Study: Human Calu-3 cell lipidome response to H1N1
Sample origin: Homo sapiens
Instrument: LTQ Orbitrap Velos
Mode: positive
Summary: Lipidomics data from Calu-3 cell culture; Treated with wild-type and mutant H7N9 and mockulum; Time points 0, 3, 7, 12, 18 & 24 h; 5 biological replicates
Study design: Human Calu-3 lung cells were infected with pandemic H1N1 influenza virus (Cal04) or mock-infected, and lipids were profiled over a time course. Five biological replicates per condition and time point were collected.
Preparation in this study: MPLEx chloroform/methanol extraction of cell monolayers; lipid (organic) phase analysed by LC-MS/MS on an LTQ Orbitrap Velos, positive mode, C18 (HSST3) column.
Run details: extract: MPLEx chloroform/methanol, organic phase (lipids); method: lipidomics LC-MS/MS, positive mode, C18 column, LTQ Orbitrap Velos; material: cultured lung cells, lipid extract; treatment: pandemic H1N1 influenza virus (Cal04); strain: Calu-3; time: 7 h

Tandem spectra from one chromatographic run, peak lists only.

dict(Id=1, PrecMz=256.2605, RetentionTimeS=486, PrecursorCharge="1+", mzs=[83.0879, 123.0606, 134.9730, 152.1646, 161.1127, 178.2030, 182.1177, 187.0336, 193.0981, 194.1854, 197.1178, 197.9588, 201.2009, 203.1878, 210.1321, 214.9366, 221.1474, 222.0504, 224.1706, 238.1309, 239.1153, 240.0628], intensities=[5, 4, 3, 4, 11, 3, 6, 7, 6, 4, 4, 4, 5, 13, 6, 11, 20, 6, 10, 100, 83, 6])

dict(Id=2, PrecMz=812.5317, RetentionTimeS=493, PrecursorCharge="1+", mzs=[207.9927, 528.1810, 579.2724, 599.4271, 603.5457, 605.6627, 627.6104, 628.4417, 645.6064, 692.5719, 714.7305, 725.5833, 726.9032, 729.4314, 753.0815, 754.4143, 776.3744, 794.5066], intensities=[86, 4, 3, 2, 3, 77, 86, 3, 5, 2, 33, 100, 4, 2, 2, 4, 3, 4])

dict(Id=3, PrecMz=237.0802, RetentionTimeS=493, mzs=[105.0322, 116.9665, 134.9767, 152.9870, 195.0332, 219.0771, 227.9220, 237.0791], intensities=[4, 89, 12, 2, 100, 2, 5, 4])

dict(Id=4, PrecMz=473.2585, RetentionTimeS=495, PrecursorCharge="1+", mzs=[255.1456, 322.9743, 361.0489, 376.9360, 380.8398, 382.8419, 385.2068, 388.1574, 397.2812, 409.9164, 412.0783, 413.0710, 415.1597, 416.0159, 417.3421, 429.0876, 430.1425, 431.1820, 445.9711, 455.1567, 456.1402, 464.9898], intensities=[11, 6, 16, 10, 13, 13, 12, 13, 11, 11, 10, 34, 28, 10, 33, 11, 12, 6, 16, 100, 46, 14])

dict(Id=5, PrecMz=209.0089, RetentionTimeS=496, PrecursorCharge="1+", mzs=[98.9831, 103.0526, 107.0845, 109.0998, 120.9806, 121.0994, 131.0476, 135.1149, 138.9909, 148.9865, 149.0943, 149.1302, 151.0267, 169.8700, 179.0830, 181.0996, 187.8804, 191.1059, 191.1402, 191.1773, 194.0694, 197.8758], intensities=[7, 6, 7, 6, 36, 11, 33, 8, 100, 14, 6, 12, 8, 16, 11, 9, 23, 6, 8, 8, 7, 12])

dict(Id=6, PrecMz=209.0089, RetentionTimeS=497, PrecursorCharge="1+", mzs=[109.0996, 111.0273, 113.1098, 121.1108, 129.1001, 133.1564, 139.1440, 149.0694, 151.1840, 153.1318, 163.1068, 164.9979, 167.1727, 173.2252, 191.0793, 192.0357, 193.0204, 198.0081], intensities=[6, 4, 5, 7, 5, 15, 5, 28, 17, 9, 6, 5, 19, 10, 100, 3, 20, 4])

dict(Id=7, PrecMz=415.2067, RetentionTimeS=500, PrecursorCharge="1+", mzs=[91.0999, 119.0003, 127.0309, 132.9888, 159.0854, 247.1170, 259.1228, 277.0978, 279.1458, 295.0869, 297.1902, 299.1028, 315.1868, 343.2599, 355.1266, 357.0450, 369.2552, 371.0892, 371.7769, 382.8776, 397.0964, 398.1442], intensities=[3, 100, 7, 5, 3, 3, 2, 7, 6, 30, 4, 5, 6, 5, 3, 3, 2, 2, 3, 3, 19, 5])

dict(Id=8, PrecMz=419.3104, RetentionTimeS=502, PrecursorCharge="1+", mzs=[127.0925, 148.9236, 167.1505, 275.1288, 289.2888, 293.2862, 299.0840, 314.9823, 334.0660, 343.2822, 349.2142, 357.2499, 359.1808, 373.3781, 374.1259, 375.0863, 376.1322, 383.1187, 384.3477, 391.9283, 401.2448, 402.2767], intensities=[51, 12, 4, 100, 3, 47, 3, 3, 3, 3, 3, 2, 6, 4, 3, 4, 2, 4, 5, 3, 20, 14])

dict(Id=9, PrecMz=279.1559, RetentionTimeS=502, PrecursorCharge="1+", mzs=[95.0844, 105.0323, 107.0841, 109.0996, 121.0994, 123.1150, 133.0988, 135.1153, 137.0946, 137.1309, 149.0213, 149.1302, 179.0318, 181.0310, 201.0433, 219.0533, 243.1732, 255.9099, 261.0907, 261.1812, 261.2182, 265.9056], intensities=[34, 26, 17, 44, 25, 21, 16, 15, 19, 20, 100, 17, 18, 25, 31, 17, 15, 18, 14, 47, 22, 15])

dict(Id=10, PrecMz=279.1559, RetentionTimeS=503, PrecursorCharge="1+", mzs=[147.1255, 149.0375, 167.0055, 191.1033, 204.9896, 219.0140, 221.0883, 233.2941, 237.1249, 243.2177, 247.0210, 251.1723, 261.0943, 261.9239, 269.8441], intensities=[2, 13, 5, 2, 100, 4, 5, 3, 5, 4, 6, 3, 36, 4, 3])

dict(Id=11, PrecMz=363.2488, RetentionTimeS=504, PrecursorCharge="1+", mzs=[99.1340, 149.0355, 195.2019, 202.1905, 247.1206, 250.9089, 265.1230, 275.2093, 287.0941, 289.0116, 303.0660, 305.2339, 317.2065, 319.1644, 319.8741, 322.0273, 327.2508, 331.2661, 345.1304, 345.9569], intensities=[30, 21, 2, 2, 100, 4, 24, 3, 3, 2, 7, 4, 4, 3, 3, 2, 4, 5, 18, 9])

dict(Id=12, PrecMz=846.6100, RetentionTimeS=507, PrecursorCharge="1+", mzs=[212.0584, 295.1119, 562.1227, 564.2460, 580.4004, 605.7292, 639.8958, 660.8830, 661.7322, 662.5986, 677.4989, 679.6218, 748.5730, 759.6683, 762.3368, 786.3341, 802.0758, 811.1105, 813.9795, 828.7218, 837.6663, 839.4111], intensities=[4, 4, 20, 15, 4, 11, 4, 9, 100, 6, 5, 7, 8, 10, 4, 6, 4, 4, 4, 37, 19, 5])

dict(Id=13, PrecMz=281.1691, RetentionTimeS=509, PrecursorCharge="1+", mzs=[95.0843, 104.9914, 105.0322, 105.0683, 109.0999, 121.0995, 123.1155, 135.1148, 147.0421, 161.0574, 169.0438, 193.0618, 203.0803, 219.0776, 245.0929, 245.1842, 263.1032, 263.1478, 263.1915, 263.2278, 265.0158, 281.1684], intensities=[3, 3, 5, 1, 3, 2, 1, 1, 4, 1, 2, 4, 1, 3, 8, 1, 5, 1, 2, 1, 3, 100])

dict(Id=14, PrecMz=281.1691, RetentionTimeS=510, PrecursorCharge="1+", mzs=[109.9953, 119.0878, 123.1574, 125.0628, 135.1368, 151.0461, 161.0784, 163.1007, 193.2022, 203.1416, 205.2061, 206.0467, 207.2027, 209.1816, 221.1780, 223.2213, 235.0881, 245.2692, 249.2246, 253.1977, 263.1646, 264.2215], intensities=[3, 4, 3, 4, 14, 4, 3, 6, 6, 5, 3, 5, 5, 4, 9, 4, 6, 26, 10, 7, 100, 11])

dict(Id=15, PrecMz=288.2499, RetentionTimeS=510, mzs=[106.0849, 177.0647, 178.0684, 199.1661, 227.1971, 265.9373, 270.2391, 288.2470], intensities=[100, 3, 11, 3, 31, 3, 5, 49])

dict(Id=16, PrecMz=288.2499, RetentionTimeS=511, mzs=[88.0792, 106.0969, 178.1496, 185.1725, 199.1662, 227.2227, 228.1404, 232.0307, 253.2848, 270.2126, 271.1754], intensities=[13, 100, 3, 2, 3, 37, 4, 3, 3, 26, 14])

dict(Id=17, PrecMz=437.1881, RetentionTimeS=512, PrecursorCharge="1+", mzs=[210.9643, 279.0372, 305.1837, 319.2673, 322.3232, 323.0188, 324.8805, 326.9553, 330.2121, 335.1553, 337.2293, 339.0971, 352.1955, 377.0979, 379.3309, 382.8958, 389.0939, 406.8423, 409.9143, 419.2256, 420.1474, 428.1714], intensities=[8, 6, 5, 4, 5, 100, 84, 24, 9, 6, 4, 7, 4, 14, 8, 7, 5, 4, 9, 58, 10, 15])

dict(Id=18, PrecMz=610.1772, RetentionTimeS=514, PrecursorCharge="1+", mzs=[147.1150, 149.0428, 163.0134, 221.0811, 222.0816, 239.0427, 260.9894, 285.0061, 286.0066, 295.1049, 299.0574, 300.0584, 355.0653, 356.0657, 392.9851, 401.9789, 416.0317, 422.9951, 461.1411, 499.0250, 525.0770, 555.0872], intensities=[12, 8, 9, 12, 5, 8, 4, 8, 5, 5, 6, 5, 25, 38, 6, 4, 5, 100, 6, 12, 6, 96])

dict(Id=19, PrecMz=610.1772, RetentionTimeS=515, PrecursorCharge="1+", mzs=[281.0703, 282.0910, 355.0396, 356.0438, 371.0641, 372.1252, 499.1798, 555.1070, 556.2396, 578.1766, 593.1048, 594.2283], intensities=[4, 2, 26, 41, 2, 3, 3, 100, 3, 4, 5, 4])

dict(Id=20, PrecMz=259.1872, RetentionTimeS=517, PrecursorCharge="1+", mzs=[85.0933, 122.9912, 126.1331, 129.1459, 137.0722, 140.0448, 146.9958, 149.0732, 171.1494, 173.0103, 201.1017, 205.2011, 215.0185, 216.9843, 218.1794, 224.1597, 229.1092, 230.9169, 240.2930, 241.1071, 242.1538, 243.1388], intensities=[2, 4, 4, 41, 6, 2, 100, 2, 3, 3, 9, 3, 7, 13, 5, 6, 10, 8, 3, 96, 15, 3])

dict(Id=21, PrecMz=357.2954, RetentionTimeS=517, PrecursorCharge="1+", mzs=[105.0322, 115.0375, 185.0091, 203.0201, 227.9221, 237.1044, 237.9174, 267.9640, 276.8120, 279.9526, 287.0024, 297.1336, 298.8418, 315.1436, 316.8539, 317.8554, 326.8489, 339.0087, 341.0081], intensities=[8, 18, 6, 5, 14, 2, 4, 32, 2, 2, 5, 13, 4, 11, 100, 5, 25, 2, 2])

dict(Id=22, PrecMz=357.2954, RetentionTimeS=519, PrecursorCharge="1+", mzs=[115.0102, 133.0109, 223.1339, 227.1827, 236.0467, 237.1803, 245.1950, 267.7351, 269.0859, 275.2600, 287.1673, 297.1201, 298.1248, 299.1797, 301.1285, 314.9583, 316.1567, 317.1089, 325.0930, 339.1978, 340.8253, 348.8282], intensities=[46, 26, 2, 18, 2, 8, 100, 2, 3, 3, 2, 35, 5, 2, 2, 4, 9, 5, 2, 28, 31, 3])

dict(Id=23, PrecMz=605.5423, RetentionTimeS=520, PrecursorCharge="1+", mzs=[93.0686, 95.0844, 97.1000, 107.0842, 109.0997, 111.1154, 121.0996, 123.1152, 125.1305, 135.1150, 137.1307, 149.1302, 151.1461, 153.1245, 163.1456, 165.1615, 247.2389, 265.2492, 267.2635, 303.1536, 553.0259, 605.5418], intensities=[8, 67, 34, 8, 46, 20, 31, 22, 3, 27, 11, 14, 4, 5, 6, 4, 13, 26, 8, 4, 2, 100])

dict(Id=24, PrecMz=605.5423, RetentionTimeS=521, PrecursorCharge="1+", mzs=[135.1068, 247.1943, 265.2195, 325.2343, 370.3877, 461.3634, 489.3077, 507.0614, 519.9835, 521.0513, 531.5518, 543.4897, 545.0465, 546.2025, 547.2543, 561.1359, 570.2702, 577.7379, 587.2443, 588.2882, 596.8232, 598.0286], intensities=[13, 20, 61, 11, 22, 11, 13, 14, 28, 15, 42, 24, 52, 14, 14, 20, 37, 22, 76, 100, 61, 16])

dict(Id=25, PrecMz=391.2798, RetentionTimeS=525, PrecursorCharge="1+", mzs=[71.1008, 113.0737, 148.9575, 166.9565, 260.9718, 279.1178, 373.1927, 374.2570], intensities=[6, 27, 79, 18, 30, 100, 6, 4])

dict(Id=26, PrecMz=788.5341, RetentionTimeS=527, mzs=[184.1202, 397.1848, 426.2821, 428.4133, 480.8699, 517.4779, 578.7911, 587.5247, 603.5947, 638.6627, 687.3312, 688.5519, 690.7430, 701.7852, 703.2975, 722.2079, 728.5671, 748.5549, 768.2067, 770.8790, 771.6432, 775.8276], intensities=[3, 5, 3, 3, 8, 3, 3, 6, 100, 5, 5, 5, 9, 4, 11, 3, 4, 3, 4, 19, 7, 3])

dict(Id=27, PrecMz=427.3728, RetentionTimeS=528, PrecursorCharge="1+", mzs=[90.9569, 101.0585, 111.0426, 118.1319, 128.9510, 129.0529, 147.0632, 176.7894, 181.8251, 183.7817, 269.2066, 284.0380, 318.8525, 398.2995, 409.2223], intensities=[2, 54, 100, 2, 2, 66, 5, 2, 3, 2, 7, 2, 5, 2, 14])

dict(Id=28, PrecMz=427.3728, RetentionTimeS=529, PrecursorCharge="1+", mzs=[111.0307, 128.9734, 251.1897, 268.1461, 269.1405, 287.1524, 367.0168, 369.2694, 409.2010, 410.2335], intensities=[5, 16, 3, 2, 100, 24, 3, 2, 7, 4])

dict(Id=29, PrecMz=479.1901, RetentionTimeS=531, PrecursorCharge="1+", mzs=[111.0192, 147.1149, 163.0497, 175.0128, 179.0442, 181.0235, 193.0596, 227.0438, 239.0435, 257.0535, 283.1055, 313.1155, 339.1671, 367.0658, 369.1777, 393.1174, 423.1273, 449.1789, 479.1891], intensities=[9, 2, 12, 2, 11, 30, 10, 4, 2, 3, 16, 44, 2, 4, 93, 7, 97, 7, 100])

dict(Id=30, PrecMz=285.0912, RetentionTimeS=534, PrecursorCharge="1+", mzs=[125.1048, 131.1351, 145.0978, 155.0851, 187.1510, 203.0672, 205.1333, 211.0627, 227.1122, 229.0946, 231.1819, 239.1343, 240.1071, 243.1760, 244.1371, 249.1589, 253.1980, 266.1848, 267.2629, 268.1779, 269.1444, 275.9979], intensities=[4, 6, 4, 5, 6, 11, 8, 8, 10, 13, 4, 52, 7, 25, 7, 10, 9, 4, 100, 36, 12, 5])

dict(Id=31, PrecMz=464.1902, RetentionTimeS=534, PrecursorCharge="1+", mzs=[171.1355, 275.0052, 283.7713, 304.1578, 391.0899, 408.1002, 412.2365, 447.1614], intensities=[100, 27, 24, 21, 25, 93, 20, 32])

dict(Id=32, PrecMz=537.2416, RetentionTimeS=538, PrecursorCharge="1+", mzs=[147.0783, 149.0427, 150.0418, 167.0538, 221.0815, 222.0782, 227.9216, 281.0470, 282.0474, 283.0481, 299.0572, 300.0580, 342.0099, 344.9714, 345.9715, 359.1525, 360.0271, 369.1779, 407.7891, 416.0302, 423.1259, 479.1910], intensities=[100, 56, 13, 10, 12, 8, 7, 48, 43, 17, 45, 51, 7, 14, 20, 11, 12, 10, 8, 12, 7, 11])

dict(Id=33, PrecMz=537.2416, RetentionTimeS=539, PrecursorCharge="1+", mzs=[281.0439, 281.9896, 403.1395, 430.1059, 439.2094, 452.0262, 461.2236, 476.9887, 479.3084, 501.2049, 503.2424, 504.2126, 509.9870, 519.1658, 520.1346, 526.2915, 528.9082, 537.2424], intensities=[10, 15, 28, 2, 2, 3, 2, 3, 63, 2, 3, 35, 5, 16, 100, 2, 3, 4])

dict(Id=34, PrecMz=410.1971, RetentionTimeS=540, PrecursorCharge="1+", mzs=[99.0733, 101.0358, 117.0895, 194.0391, 202.0527, 218.9762, 236.1159, 294.2216, 306.1768, 308.0294, 318.1168, 332.7439, 352.1807, 354.2042, 365.2570, 368.2353, 369.1098, 373.6632, 375.0594, 392.2225, 393.2735, 401.7703], intensities=[11, 11, 18, 9, 14, 65, 52, 22, 9, 21, 11, 9, 90, 10, 9, 9, 16, 10, 10, 71, 100, 9])

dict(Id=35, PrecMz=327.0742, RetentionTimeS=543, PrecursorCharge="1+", mzs=[105.0809, 133.0467, 174.9365, 197.0945, 205.1392, 207.0744, 215.0630, 221.1423, 223.0393, 237.2091, 242.0231, 250.9913, 253.2327, 267.0543, 270.2339, 281.2109, 283.2231, 291.3386, 295.2606, 299.2294, 309.2910, 310.2120], intensities=[41, 5, 14, 2, 17, 5, 2, 4, 25, 4, 2, 100, 8, 8, 2, 5, 3, 5, 5, 5, 29, 8])

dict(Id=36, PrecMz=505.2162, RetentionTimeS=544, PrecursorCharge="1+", mzs=[176.9996, 195.1709, 231.1046, 293.2540, 330.0856, 361.4191, 365.4426, 417.2258, 419.9631, 431.3451, 443.2142, 445.0281, 447.2155, 460.9337, 462.1938, 469.1380, 471.2356, 487.3416, 488.2188, 488.9774, 489.7630, 496.2527], intensities=[9, 13, 11, 19, 10, 12, 12, 14, 19, 10, 20, 27, 10, 14, 9, 28, 11, 100, 57, 18, 12, 20])

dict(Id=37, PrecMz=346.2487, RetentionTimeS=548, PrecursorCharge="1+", mzs=[108.1120, 121.1114, 200.0591, 227.2154, 241.1422, 242.2081, 257.1030, 262.7326, 264.1794, 283.0132, 286.1992, 288.1493, 300.2072, 302.0946, 302.8100, 310.2314, 311.0813, 316.1985, 325.0397, 328.2326, 329.2149, 338.3438], intensities=[8, 7, 15, 27, 23, 18, 8, 7, 10, 14, 14, 27, 15, 49, 22, 10, 9, 7, 7, 100, 64, 9])

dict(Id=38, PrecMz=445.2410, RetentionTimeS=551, mzs=[177.1915, 195.0166, 292.9565, 318.1146, 341.0232, 344.1589, 357.0854, 360.0754, 369.3681, 384.9091, 385.8093, 387.1549, 388.3674, 389.1532, 400.7518, 409.1858, 419.1693, 427.2961, 428.4605, 429.1211, 436.0862, 436.8099], intensities=[4, 6, 4, 4, 16, 4, 6, 9, 4, 25, 5, 8, 4, 4, 12, 10, 5, 62, 46, 100, 7, 35])

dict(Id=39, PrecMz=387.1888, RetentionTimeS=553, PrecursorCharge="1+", mzs=[101.0586, 175.0131, 231.0750, 275.0644, 331.1262, 387.1879], intensities=[2, 16, 9, 11, 100, 8])

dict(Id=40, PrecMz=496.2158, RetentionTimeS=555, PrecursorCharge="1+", mzs=[211.1346, 227.2175, 314.1152, 370.1701, 411.0887, 433.0713, 435.9991, 437.1054, 438.1481, 439.0689, 440.0815, 451.9767, 452.9099, 459.4778, 460.5220, 464.1568, 466.2383, 478.3942, 479.1968, 480.0874, 484.5344, 488.2386], intensities=[6, 3, 2, 6, 5, 6, 12, 3, 5, 5, 42, 6, 4, 2, 3, 5, 6, 22, 100, 2, 2, 5])

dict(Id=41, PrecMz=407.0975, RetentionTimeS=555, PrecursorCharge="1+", mzs=[105.0685, 112.9982, 141.0680, 159.0779, 165.0286, 169.0732, 175.0129, 177.0285, 195.0386, 227.0435, 239.0432, 275.0041, 283.1060, 351.0346, 407.0965], intensities=[3, 4, 11, 4, 14, 4, 3, 20, 3, 8, 19, 5, 4, 100, 72])

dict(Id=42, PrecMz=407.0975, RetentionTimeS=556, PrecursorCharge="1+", mzs=[165.1433, 177.0577, 227.0998, 232.9388, 285.1282, 309.2034, 319.2641, 333.3634, 345.1842, 347.2122, 348.3873, 349.2782, 351.0064, 352.0666, 361.3575, 364.2884, 371.2664, 372.2269, 375.2581, 388.1583, 389.2994, 390.3237], intensities=[2, 3, 4, 3, 2, 2, 6, 2, 3, 12, 3, 7, 100, 9, 3, 3, 4, 5, 3, 2, 31, 8])

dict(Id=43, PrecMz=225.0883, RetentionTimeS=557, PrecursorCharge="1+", mzs=[57.0826, 95.0774, 105.0759, 111.1018, 117.1583, 129.0791, 147.1733, 165.0846, 167.0833, 169.0554, 178.0843, 179.0978, 182.1557, 183.1060, 184.0276, 189.0599, 196.0710, 197.1982, 198.0789, 207.0609, 208.1052, 209.0062], intensities=[3, 6, 19, 6, 3, 4, 3, 15, 6, 7, 3, 26, 3, 2, 4, 9, 5, 27, 4, 100, 5, 3])

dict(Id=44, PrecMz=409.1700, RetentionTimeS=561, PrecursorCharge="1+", mzs=[205.0647, 209.0506, 219.1517, 299.2635, 303.2184, 312.0835, 321.3630, 335.0578, 346.8285, 348.9825, 350.0751, 351.2475, 353.0509, 363.3549, 364.9824, 366.9825, 373.1477, 374.3341, 377.3590, 387.3123, 390.0812, 391.2949], intensities=[5, 6, 15, 11, 5, 8, 5, 5, 5, 27, 8, 46, 18, 7, 19, 10, 10, 9, 6, 5, 5, 100])

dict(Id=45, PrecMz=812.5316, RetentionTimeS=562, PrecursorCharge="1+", mzs=[207.9903, 341.3661, 441.3228, 454.3144, 528.3678, 548.3051, 605.5648, 627.5588, 628.4958, 645.6295, 714.6896, 724.6824, 725.6080, 726.5028, 751.8170, 768.7764, 794.4768, 795.4323, 810.9078], intensities=[78, 2, 4, 4, 4, 4, 86, 100, 2, 12, 60, 3, 93, 5, 3, 3, 8, 4, 2])

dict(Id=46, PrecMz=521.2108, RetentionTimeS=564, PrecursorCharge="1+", mzs=[335.2555, 381.2040, 396.9611, 401.3248, 403.2341, 409.2680, 421.9679, 433.0573, 436.2133, 461.2432, 462.5565, 463.2280, 464.0034, 465.0172, 475.3354, 476.9116, 484.9183, 494.0043, 499.9305, 503.0634, 504.2499, 512.4404], intensities=[8, 12, 6, 7, 16, 18, 9, 10, 10, 28, 36, 79, 12, 25, 8, 22, 11, 13, 13, 66, 100, 18])

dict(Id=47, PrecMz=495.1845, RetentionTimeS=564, mzs=[127.0137, 147.1147, 175.0129, 179.0443, 181.0235, 195.0389, 209.0543, 211.0699, 227.0433, 231.0743, 239.0427, 257.0536, 283.1056, 313.1156, 331.1263, 369.1776, 377.0849, 383.0601, 387.1882, 433.1476, 439.1223, 495.1832], intensities=[16, 3, 4, 15, 57, 15, 8, 12, 11, 3, 4, 6, 23, 69, 5, 100, 3, 6, 3, 5, 78, 42])

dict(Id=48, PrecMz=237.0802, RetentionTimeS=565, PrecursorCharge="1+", mzs=[116.9665, 134.9768, 152.9870, 195.0333, 227.9221], intensities=[100, 11, 3, 88, 4])

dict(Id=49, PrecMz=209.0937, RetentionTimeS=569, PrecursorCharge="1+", mzs=[98.1279, 99.1319, 111.0924, 121.1172, 123.1409, 125.0481, 127.0520, 131.0385, 139.0365, 147.1068, 149.1328, 150.0006, 151.1419, 152.1058, 153.1707, 155.1826, 163.1746, 165.1471, 166.9861, 167.9099, 191.1271], intensities=[3, 4, 2, 3, 9, 10, 4, 10, 8, 5, 23, 3, 12, 7, 7, 3, 23, 6, 17, 7, 100])

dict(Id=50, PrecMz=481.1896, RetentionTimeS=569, mzs=[111.0191, 163.0482, 164.0549, 179.0440, 181.0225, 193.0602, 208.1789, 274.1834, 284.1085, 298.9994, 313.1153, 314.1192, 315.1212, 369.1779, 370.1803, 371.1834, 405.1474, 423.1266, 424.1304, 425.1332, 430.9658, 481.1947], intensities=[3, 2, 2, 1, 3, 1, 1, 1, 2, 1, 3, 4, 6, 6, 11, 24, 1, 3, 17, 37, 1, 100])

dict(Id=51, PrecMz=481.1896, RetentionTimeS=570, mzs=[369.3163, 370.2249, 371.1834, 421.0594, 423.2195, 424.1191, 425.1360, 435.2704, 463.1629, 464.1551], intensities=[2, 7, 7, 4, 11, 48, 35, 3, 11, 100])

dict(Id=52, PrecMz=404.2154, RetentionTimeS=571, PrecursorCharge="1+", mzs=[190.1240, 242.0623, 266.2525, 271.1788, 283.1575, 298.7943, 301.3170, 301.9998, 330.1830, 340.1664, 341.1679, 343.9743, 346.3382, 348.0924, 358.3926, 360.9232, 362.0854, 366.0300, 376.2823, 386.0262, 387.2220, 395.7798], intensities=[8, 7, 7, 9, 23, 8, 8, 8, 11, 13, 26, 32, 7, 10, 8, 11, 13, 8, 15, 76, 100, 12])

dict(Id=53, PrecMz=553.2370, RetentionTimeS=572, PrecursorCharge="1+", mzs=[254.8798, 410.2909, 424.0171, 438.3873, 446.1471, 468.0967, 469.2206, 477.4324, 479.5102, 490.3140, 493.2320, 493.9568, 495.1919, 507.9929, 509.7926, 517.1127, 522.8468, 527.1735, 534.4991, 535.4548, 536.3745, 537.4507], intensities=[3, 3, 5, 3, 3, 4, 10, 4, 3, 9, 7, 6, 100, 4, 3, 4, 5, 4, 4, 30, 13, 3])

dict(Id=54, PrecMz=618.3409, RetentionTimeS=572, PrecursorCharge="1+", mzs=[101.0585, 111.0427, 129.0529, 143.0389, 147.0627, 183.0984, 185.1519, 201.1090, 209.0350, 255.1560, 293.7109, 363.2444, 400.6737, 460.1555, 521.3533], intensities=[21, 65, 56, 5, 6, 38, 10, 100, 6, 16, 4, 5, 5, 6, 5])

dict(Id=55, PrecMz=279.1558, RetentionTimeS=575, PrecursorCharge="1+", mzs=[104.9693, 123.0801, 142.9934, 148.9709, 158.9307, 166.9757, 191.0441, 193.0457, 203.0904, 205.0345, 209.0915, 219.0286, 223.1208, 233.2044, 235.0509, 235.9579, 237.0502, 243.2189, 247.1625, 251.0867, 261.1530, 270.1938], intensities=[5, 3, 3, 24, 4, 6, 3, 4, 4, 100, 4, 11, 3, 6, 8, 3, 4, 15, 8, 5, 56, 4])

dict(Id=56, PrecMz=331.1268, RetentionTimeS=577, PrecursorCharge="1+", mzs=[98.9829, 101.0584, 175.0129, 181.0235, 227.0434, 231.0747, 275.0640, 331.1259], intensities=[4, 8, 100, 2, 8, 24, 22, 86])

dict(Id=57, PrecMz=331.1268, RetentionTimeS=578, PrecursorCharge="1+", mzs=[83.1065, 132.9373, 175.0125, 177.0259, 181.1409, 203.2012, 210.9740, 219.1599, 227.1248, 231.0962, 252.9478, 255.0195, 271.0774, 275.0143, 285.0894, 287.0027, 289.2188, 299.1879, 301.1306, 313.1616, 314.2331, 322.3327], intensities=[4, 5, 57, 7, 7, 4, 17, 5, 10, 66, 43, 30, 12, 100, 18, 9, 5, 11, 5, 33, 24, 5])

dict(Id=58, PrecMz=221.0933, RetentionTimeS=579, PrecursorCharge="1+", mzs=[105.0246, 137.0379, 143.1168, 158.1119, 161.0823, 163.1531, 165.1111, 175.0693, 180.0955, 189.9780, 193.1468, 203.1234], intensities=[6, 6, 23, 5, 29, 6, 24, 6, 3, 5, 79, 100])

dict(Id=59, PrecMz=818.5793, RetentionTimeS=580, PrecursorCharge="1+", mzs=[381.3345, 484.3882, 518.2880, 562.1485, 570.3231, 604.1671, 611.7864, 633.6531, 655.3699, 715.0209, 720.6310, 725.2703, 731.6938, 733.1793, 734.2969, 737.5437, 751.9685, 759.1041, 774.9806, 796.6235, 800.6558, 801.8423], intensities=[3, 4, 3, 4, 3, 13, 4, 100, 3, 5, 3, 4, 6, 5, 3, 4, 3, 3, 5, 4, 29, 4])

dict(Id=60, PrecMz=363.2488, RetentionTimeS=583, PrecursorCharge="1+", mzs=[99.1285, 149.0105, 167.0538, 170.1545, 223.2173, 233.1791, 241.2532, 247.1569, 259.1873, 261.2305, 265.1505, 266.3126, 281.3099, 303.1865, 304.9247, 317.9394, 318.7477, 331.1814, 345.3040, 346.1763, 353.8621, 354.6590], intensities=[27, 14, 2, 2, 3, 3, 4, 100, 3, 3, 29, 2, 2, 6, 3, 7, 7, 2, 34, 10, 2, 3])

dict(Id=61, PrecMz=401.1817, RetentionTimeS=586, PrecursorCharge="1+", mzs=[96.9539, 101.9976, 175.1060, 183.8506, 185.2315, 220.9224, 230.1528, 297.8536, 311.2914, 361.9563, 383.3284], intensities=[33, 29, 41, 30, 33, 29, 29, 30, 42, 100, 89])

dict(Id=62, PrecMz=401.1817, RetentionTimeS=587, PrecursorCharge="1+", mzs=[201.1338, 219.2576, 243.1072, 253.2753, 274.0286, 275.2966, 281.3070, 295.2954, 298.2565, 300.2961, 301.1996, 311.3863, 312.9170, 341.2534, 355.2967, 357.4069, 358.9408, 372.1998, 378.4358, 383.3813, 384.2516, 392.7925], intensities=[25, 9, 10, 9, 11, 13, 12, 13, 13, 15, 14, 19, 9, 20, 26, 32, 14, 9, 9, 100, 34, 41])

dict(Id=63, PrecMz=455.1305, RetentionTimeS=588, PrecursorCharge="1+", mzs=[156.1942, 185.9603, 209.0540, 267.0195, 301.2825, 370.0038, 371.3515, 375.1296, 393.8883, 394.9322, 395.9026, 397.1876, 401.3262, 411.0238, 414.0402, 420.3266, 428.0415, 428.8621, 437.3428, 438.1592, 446.1655, 446.8290], intensities=[20, 19, 16, 16, 20, 44, 23, 33, 26, 54, 24, 67, 17, 50, 21, 23, 23, 17, 100, 52, 25, 38])
